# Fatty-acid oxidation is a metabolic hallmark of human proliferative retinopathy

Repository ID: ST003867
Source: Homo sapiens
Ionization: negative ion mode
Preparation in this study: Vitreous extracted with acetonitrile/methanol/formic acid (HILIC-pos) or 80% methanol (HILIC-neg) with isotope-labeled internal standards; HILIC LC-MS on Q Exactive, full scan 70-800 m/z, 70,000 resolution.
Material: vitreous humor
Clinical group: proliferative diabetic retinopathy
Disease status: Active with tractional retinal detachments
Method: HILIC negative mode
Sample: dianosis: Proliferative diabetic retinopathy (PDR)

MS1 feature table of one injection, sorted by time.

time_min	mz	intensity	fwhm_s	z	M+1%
4.40	141.012	1.5e6	11	-	-
4.40	257.046	7.6e5	31	-	-
4.40	364.239	7.0e5	30	-	-
4.40	299.117	4.7e5	33	-	-
4.40	420.265	2.8e5	13	-	-
4.40	617.350	2.6e5	15	-	-
4.40	568.387	1.6e5	11	-	-
4.40	512.331	9.8e5	30	-	-
4.40	174.041	6.2e5	5	-	-
4.40	482.302	2.9e5	9	-	-
4.40	475.307	2.9e5	19	1	37
4.40	539.323	1.7e5	7	-	-
4.41	163.025	8.4e5	5	-	-
4.41	192.070	6.2e5	31	-	-
4.41	261.028	5.4e5	4	-	-
4.41	103.004	4.2e5	5	-	-
4.41	215.074	2.9e5	255	-	-
4.41	194.046	2.6e5	6	-	-
4.41	278.154	2.5e5	15	-	-
4.41	553.338	1.9e5	11	-	-
4.41	448.260	1.8e5	2	-	-
4.41	485.313	1.4e6	30	-	-
4.41	481.318	4.5e5	20	1	27
4.41	492.286	3.9e5	9	1	26
4.41	599.381	2.8e5	11	-	-
4.41	175.035	2.4e5	5	-	-
4.42	149.046	1.9e6	2	-	-
4.42	525.344	1.3e6	21	-	-
4.42	449.292	1.0e6	31	-	-
4.42	537.343	7.0e5	31	-	-
4.42	129.019	6.4e5	5	-	-
4.42	308.099	3.6e5	4	-	-
4.42	442.271	2.4e5	22	-	-
4.42	691.388	2.2e5	3	-	-
4.42	141.012	1.5e6	5	-	-
4.42	468.286	8.4e5	31	-	-
4.42	212.065	3.2e5	18	-	-
4.42	453.286	1.6e5	7	-	-
4.42	71.014	1.6e5	3	-	-
4.42	304.170	1.6e5	1	-	-
4.42	507.295	1.6e5	4	-	-
4.43	145.098	1.6e6	2	-	-
4.44	261.058	1.9e5	3	-	-
4.44	231.049	7.4e5	5	-	-
4.45	136.033	1.1e6	2	-	-
4.45	175.035	2.2e5	2	-	-
4.46	135.025	2.0e5	1	-	-
4.46	299.036	1.6e5	2	-	-
4.46	141.011	1.3e6	8	-	-
4.46	119.017	9.4e5	4	1	4
4.46	117.001	2.8e5	9	-	-
4.46	131.035	2.0e5	3	-	-
4.47	136.033	1.3e6	2	-	-
4.47	135.035	2.4e5	5	-	-
4.47	471.297	3.0e5	12	-	-
4.47	137.034	2.9e5	4	-	-
4.47	161.046	2.8e5	7	-	-
4.47	451.307	2.5e5	31	-	-
4.47	135.025	1.6e5	2	-	-
4.47	424.260	1.6e5	2	-	-
4.48	381.010	1.6e5	3	-	-
4.48	299.006	3.5e5	36	-	-
4.48	489.323	1.6e5	6	-	-
4.48	525.185	1.6e5	3	-	-
4.49	463.307	5.5e5	24	-	-
4.49	130.087	2.4e5	9	-	-
4.49	461.291	2.3e5	2	-	-
4.49	597.413	1.6e5	6	-	-
4.49	554.372	4.6e5	31	-	-
4.49	309.105	3.4e5	7	-	-
4.49	71.014	1.6e5	1	-	-
4.50	131.083	1.7e6	3	-	-
4.50	390.255	6.2e5	31	-	-
4.50	228.105	2.5e5	6	-	-
4.50	510.296	1.7e5	2	-	-
4.51	503.204	8.3e5	6	1	29
4.51	425.292	7.2e5	31	-	-
4.51	146.102	4.2e5	8	-	-
4.52	480.286	1.7e5	7	-	-
4.52	155.046	1.9e6	4	1	7
4.52	131.083	1.9e6	4	1	6
4.52	94.981	1.5e6	1	-	-
4.52	76.970	4.5e5	8	-	-
4.52	450.323	2.6e5	12	1	18
4.52	306.149	1.8e5	7	-	-
4.52	580.387	1.6e5	6	-	-
4.52	213.086	6.5e5	7	-	-
4.52	497.313	5.6e5	29	-	-
4.52	519.198	2.9e5	3	-	-
4.52	169.012	2.4e5	4	-	-
4.52	334.144	2.2e5	5	-	-
4.52	185.091	2.1e5	6	-	-
4.52	211.073	1.7e5	5	-	-
4.53	169.017	3.4e5	32	-	-
4.53	199.107	2.8e5	8	-	-
4.53	214.082	2.8e5	5	-	-
4.53	85.027	1.6e5	15	-	-
4.53	383.234	1.8e5	13	-	-
4.54	76.970	4.8e5	1	-	-
4.54	235.112	2.9e5	19	-	-
4.54	175.035	2.6e5	5	-	-
4.54	371.186	1.9e5	4	-	-
4.54	528.354	1.6e5	2	-	-
4.54	632.207	1.6e5	4	-	-
4.54	356.099	7.9e5	5	-	-
4.54	498.315	1.7e5	4	-	-
4.55	94.981	1.5e6	1	-	-
4.55	357.170	3.4e5	9	-	-
4.55	378.081	2.8e5	4	-	-
4.55	321.196	1.8e5	5	-	-
4.55	141.012	1.1e6	4	-	-
4.55	181.051	3.9e5	5	1	9
4.56	94.981	1.6e6	4	-	-
4.56	175.051	2.7e5	2	-	-
4.56	535.328	2.0e5	4	-	-
4.56	147.041	1.7e5	7	-	-
4.56	195.041	2.2e5	4	-	-
4.58	94.981	1.9e6	2	-	-
4.58	394.136	3.0e5	5	-	-
4.58	519.333	1.7e5	8	-	-
4.59	286.105	3.0e5	27	-	-
4.59	100.497	1.9e5	18	-	-
4.59	147.030	1.7e5	7	-	-
4.59	277.054	5.9e5	6	-	-
4.59	263.107	2.3e5	16	-	-
4.59	202.054	1.7e5	14	-	-
4.59	214.079	1.6e5	5	-	-
4.59	257.070	7.2e5	18	-	-
4.60	250.108	2.5e5	22	-	-
4.60	431.077	2.1e5	4	-	-
4.60	225.080	4.5e5	33	-	-
4.61	113.024	5.5e5	6	-	-
4.61	301.096	2.2e5	11	-	-
4.61	211.064	6.9e5	23	-	-
4.61	512.076	4.7e5	4	1	12
4.61	408.092	4.4e5	4	-	-
4.61	259.013	2.8e5	5	-	-
4.61	150.056	2.4e5	4	-	-
4.62	108.996	1.3e6	11	-	-
4.62	430.074	1.1e6	5	-	-
4.62	416.270	3.7e5	23	-	-
4.62	508.317	2.5e5	2	-	-
4.62	195.042	2.5e5	4	-	-
4.62	209.073	2.4e5	16	-	-
4.62	267.090	2.4e5	16	-	-
4.62	494.320	2.3e5	17	-	-
4.62	513.329	2.1e5	2	-	-
4.62	235.064	1.9e5	3	-	-
4.62	159.030	1.8e5	4	-	-
4.62	535.328	1.5e5	2	-	-
4.62	194.053	4.9e5	24	-	-
4.62	476.339	3.5e5	21	-	-
4.62	459.312	3.4e5	26	1	38
4.62	157.033	2.2e5	12	-	-
4.62	321.197	1.8e5	2	-	-
4.62	132.996	1.7e5	2	-	-
4.63	141.011	9.6e5	6	-	-
4.63	174.059	3.6e5	32	-	-
4.63	490.094	3.4e5	4	-	-
4.63	116.027	1.9e5	14	-	-
4.64	450.276	2.0e5	11	-	-
4.64	447.276	1.6e5	1	-	-
4.65	205.054	3.2e5	25	-	-
4.65	220.065	2.9e5	20	-	-
4.66	193.036	3.6e5	11	-	-
4.66	175.051	2.9e5	5	-	-
4.66	142.023	2.0e5	3	-	-
4.66	391.239	1.9e5	13	-	-
4.66	482.302	1.9e5	9	-	-
4.66	233.046	1.7e5	12	-	-
4.66	94.981	2.0e6	2	-	-
4.66	493.318	8.4e5	19	-	-
4.66	194.057	6.6e5	23	-	-
4.66	408.284	6.2e5	31	-	-
4.66	434.300	6.0e5	31	-	-
4.66	489.284	1.8e5	7	-	-
4.66	691.388	1.6e5	6	-	-
4.67	269.060	4.1e5	4	-	-
4.67	291.042	1.7e5	3	-	-
4.67	372.076	2.3e5	5	-	-
4.67	291.102	2.2e5	8	-	-
4.68	208.073	1.3e6	32	-	-
4.68	141.027	2.7e5	4	-	-
4.68	476.291	1.9e5	10	-	-
4.68	214.079	1.8e5	4	-	-
4.68	119.017	1.1e6	13	-	-
4.68	117.001	3.6e5	15	-	-
4.69	141.011	1.1e6	4	-	-
4.69	145.014	8.7e5	1	-	-
4.69	272.089	2.0e5	9	-	-
4.70	212.065	3.5e5	22	-	-
4.70	175.025	1.6e6	1	-	-
4.70	121.030	1.7e5	10	-	-
4.71	115.004	4.8e5	1	-	-
4.71	141.012	8.8e5	12	-	-
4.71	208.069	7.4e5	32	-	-
4.72	175.051	2.9e5	4	-	-
4.72	123.012	1.8e5	13	-	-
4.73	267.036	2.0e5	10	-	-
4.73	145.014	2.0e6	5	-	-
4.73	200.989	1.0e6	13	-	-
4.73	71.014	2.4e5	1	-	-
4.73	299.063	1.8e5	10	-	-
4.73	175.051	3.6e5	2	-	-
4.73	211.010	2.4e5	12	-	-
4.73	151.040	2.0e5	4	-	-
4.75	155.002	1.2e6	31	-	-
4.75	212.067	2.6e5	7	-	-
4.75	351.094	1.9e5	11	-	-
4.76	108.996	1.4e6	14	-	-
4.76	129.056	1.0e6	18	-	-
4.76	182.028	9.0e5	3	1	12
4.76	101.024	5.9e5	53	-	-
4.76	232.925	4.7e5	7	-	-
4.76	175.013	4.3e5	7	-	-
4.76	181.037	2.4e5	4	-	-
4.76	175.060	2.0e5	3	-	-
4.76	246.940	1.8e5	2	-	-
4.76	311.071	8.8e5	3	1	12
4.76	119.035	2.0e5	4	-	-
4.76	286.974	1.6e5	5	-	-
4.77	175.016	1.2e6	4	-	-
4.77	71.014	5.8e5	2	-	-
4.77	175.011	2.1e5	5	-	-
4.77	191.020	3.1e5	4	-	-
4.77	204.971	2.2e5	4	-	-
4.78	135.030	1.2e6	11	-	-
4.78	76.970	9.2e5	23	-	-
4.78	246.981	4.7e5	6	-	-
4.78	122.022	3.1e5	10	-	-
4.78	176.984	6.1e5	105	-	-
4.78	253.002	5.2e5	4	-	-
4.78	78.966	4.0e5	3	-	-
4.78	85.029	4.0e5	4	-	-
4.78	255.016	3.9e5	4	-	-
4.78	110.992	3.7e5	3	-	-
4.78	234.992	2.5e5	3	-	-
4.78	178.945	1.9e5	2	-	-
4.78	177.949	1.8e5	2	-	-
4.78	103.004	1.6e5	4	-	-
4.79	105.019	2.3e5	3	-	-
4.79	99.971	2.3e5	2	-	-
4.79	176.949	1.6e6	2	-	-
4.79	287.052	8.3e5	3	1	15
4.79	111.020	6.8e5	3	-	-
4.79	174.017	6.7e5	16	-	-
4.79	175.953	5.1e5	3	-	-
4.79	156.943	3.4e5	3	-	-
4.79	190.965	2.5e5	2	-	-
4.79	351.057	2.1e5	2	-	-
4.79	328.985	2.0e5	5	-	-
4.79	100.969	1.7e5	2	-	-
4.80	156.997	1.0e6	3	-	-
4.80	287.043	3.9e5	4	-	-
4.80	97.976	3.2e5	3	-	-
4.80	189.969	1.6e5	2	-	-
4.80	153.019	1.6e5	2	-	-
4.80	154.947	1.8e6	2	-	-
4.80	188.969	1.3e6	4	-	-
4.80	163.025	1.6e5	4	-	-
4.81	127.001	1.9e6	1	-	-
4.81	71.014	7.3e5	6	-	-
4.81	83.014	1.9e5	10	-	-
4.81	255.233	3.2e5	155	-	-
4.81	369.086	5.3e5	12	1	9
4.81	151.026	2.8e5	3	-	-
4.82	129.019	9.6e5	2	1	6
4.82	383.102	1.9e5	3	-	-
4.82	246.940	1.8e5	3	-	-
4.82	291.029	6.6e5	4	-	-
4.82	142.999	5.6e5	8	-	-
4.83	112.988	5.5e5	12	-	-
4.83	111.009	3.5e5	7	-	-
4.83	205.036	2.8e5	9	-	-
4.83	155.947	2.7e5	7	-	-
4.83	279.010	1.7e5	9	-	-
4.84	355.089	1.6e5	6	-	-
4.84	209.074	1.8e5	2	-	-
4.85	175.060	2.4e5	4	-	-
4.85	233.046	1.7e5	1	-	-
4.86	147.030	5.1e5	8	-	-
4.86	175.050	2.5e5	2	-	-
4.86	202.054	1.6e5	2	-	-
4.86	129.019	8.5e5	3	-	-
4.86	197.007	4.5e5	10	-	-
4.87	73.029	2.9e5	8	-	-
4.87	293.789	1.9e5	10	-	-
4.87	117.008	1.7e5	2	-	-
4.88	160.912	1.0e6	9	-	-
4.88	71.014	6.0e5	1	-	-
4.88	277.028	1.8e5	6	-	-
4.88	175.031	1.3e6	12	-	-
4.88	190.036	1.3e6	10	-	-
4.88	158.912	1.2e6	8	-	-
4.88	141.011	8.1e5	6	-	-
4.88	102.020	6.2e5	9	-	-
4.88	299.117	3.3e5	18	-	-
4.88	339.031	2.0e5	4	-	-
4.88	209.004	1.9e5	2	-	-
4.89	257.028	8.8e5	8	1	13
4.89	147.030	4.7e5	5	-	-
4.89	361.013	4.3e5	7	-	-
4.89	183.188	1.8e5	12	-	-
4.89	551.359	1.7e5	4	-	-
4.90	175.100	1.6e5	5	-	-
4.91	142.999	4.9e5	4	-	-
4.91	291.008	1.6e5	1	-	-
4.91	175.060	2.7e5	1	-	-
4.91	469.029	2.4e5	1	-	-
4.91	497.313	1.8e5	6	-	-
4.92	263.107	1.6e5	6	-	-
4.93	117.001	4.0e5	22	-	-
4.93	157.033	2.5e5	5	-	-
4.93	267.091	2.5e5	14	-	-
4.93	250.108	2.4e5	23	-	-
4.93	175.060	2.3e5	1	-	-
4.93	486.315	1.8e5	3	-	-
4.93	406.250	1.6e5	2	-	-
4.93	175.017	1.4e6	3	-	-
4.93	123.012	2.1e5	4	-	-
4.93	495.304	2.0e5	1	-	-
4.93	435.276	1.8e5	2	-	-
4.93	432.265	1.7e5	2	-	-
4.94	511.328	1.8e6	25	1	29
4.94	141.011	9.0e5	10	1	13
4.94	257.070	3.5e5	11	-	-
4.94	222.998	2.8e5	14	-	-
4.94	459.312	2.7e5	13	-	-
4.94	205.054	2.7e5	23	-	-
4.94	554.372	2.4e5	7	-	-
4.94	211.065	7.4e5	20	-	-
4.94	449.292	4.5e5	9	1	13
4.94	175.050	3.3e5	14	-	-
4.95	141.029	1.7e5	8	-	-
4.95	433.297	1.5e6	25	-	-
4.95	468.286	4.7e5	18	-	-
4.96	537.343	5.2e5	16	-	-
4.96	475.307	1.7e5	4	-	-
4.96	525.343	3.3e5	7	-	-
4.96	299.063	2.2e5	18	-	-
4.97	257.046	4.7e5	15	-	-
4.97	434.300	3.5e5	14	-	-
4.97	416.270	3.3e5	18	1	15
4.97	175.036	2.0e5	3	-	-
4.97	291.102	2.0e5	17	-	-
4.97	519.333	1.7e5	2	-	-
4.97	119.017	1.2e6	11	-	-
4.97	364.239	3.0e5	7	-	-
4.97	286.105	2.9e5	14	-	-
4.98	116.037	1.8e5	6	-	-
4.98	599.381	1.7e5	10	-	-
4.98	271.085	1.8e6	23	-	-
4.98	494.302	5.9e5	18	-	-
4.98	225.080	4.3e5	19	-	-
4.98	175.019	4.0e5	4	-	-
4.98	175.051	3.7e5	13	-	-
4.98	212.086	3.6e5	103	-	-
4.98	142.999	2.1e5	5	-	-
4.98	492.286	1.6e5	4	-	-
4.99	208.069	7.6e5	22	-	-
4.99	253.075	5.0e5	22	-	-
4.99	390.255	4.1e5	15	-	-
4.99	365.223	2.6e5	15	-	-
4.99	467.302	2.5e5	14	-	-
4.99	463.307	2.1e5	9	-	-
4.99	365.110	1.7e5	8	-	-
4.99	414.255	1.6e5	3	-	-
4.99	177.040	1.8e6	25	-	-
4.99	76.970	9.9e5	3	-	-
4.99	129.019	3.9e5	4	-	-
4.99	212.064	3.7e5	10	-	-
4.99	351.094	3.1e5	13	-	-
4.99	211.010	2.4e5	10	-	-
4.99	476.339	1.9e5	4	-	-
4.99	309.083	1.6e5	6	-	-
5.00	96.976	1.1e6	2	-	-
5.00	200.989	1.0e6	19	-	-
5.00	177.047	4.3e5	13	-	-
5.00	192.070	3.7e5	18	-	-
5.00	136.991	2.6e5	25	-	-
5.00	168.963	8.0e5	26	-	-
5.01	137.036	3.3e5	7	-	-
5.01	175.036	2.9e5	11	-	-
5.01	174.059	2.4e5	14	-	-
5.01	141.026	2.1e5	9	-	-
5.02	108.996	1.5e6	10	-	-
5.02	119.017	1.1e6	2	-	-
5.02	194.053	5.7e5	21	1	20
5.02	275.038	1.7e5	3	-	-
5.03	71.014	3.0e5	2	-	-
5.03	194.057	7.1e5	22	-	-
5.03	209.066	7.1e5	25	-	-
5.03	157.123	3.0e5	228	-	-
5.03	133.014	2.5e5	4	-	-
5.03	272.089	1.8e5	3	1	26
5.03	286.046	1.7e5	5	-	-
5.03	451.307	1.6e5	9	-	-
5.04	285.047	1.5e6	27	-	-
5.04	187.973	7.1e5	24	-	-
5.04	301.096	2.6e5	15	-	-
